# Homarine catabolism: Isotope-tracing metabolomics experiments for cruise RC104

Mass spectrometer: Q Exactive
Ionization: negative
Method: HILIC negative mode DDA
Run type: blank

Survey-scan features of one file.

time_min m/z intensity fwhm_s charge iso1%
24.72 363.8862 1.1e5 34 - -
24.72 106.0156 1.1e5 10 - -
24.73 295.4050 4.6e5 34 - -
24.73 112.0028 3.8e5 6 - -
24.73 205.9652 3.3e5 26 - -
24.73 579.8233 2.5e5 27 - -
24.73 685.7883 1.7e5 16 - -
24.73 141.0658 1.3e5 5 - -
24.75 579.8102 9.3e5 27 - -
24.75 738.7562 5.9e5 30 1 12
24.75 526.8410 3.7e5 28 - -
24.75 145.9777 2.9e5 39 - -
24.75 780.7605 1.6e5 23 - -
24.75 139.9930 1.2e5 26 - -
24.76 844.7201 2.1e5 16 - -
24.76 666.7810 1.4e5 28 - -
24.76 315.9018 1.1e5 14 - -
24.78 547.8279 1.9e5 8 1 57
24.78 325.9037 1.6e5 14 - -
24.78 655.2886 1.1e5 9 - -
24.81 473.8589 3.1e5 21 - -
24.82 620.7829 1.2e5 17 - -
24.87 65.9972 1.2e6 8 - -
24.91 61.0168 2.3e5 5 - -
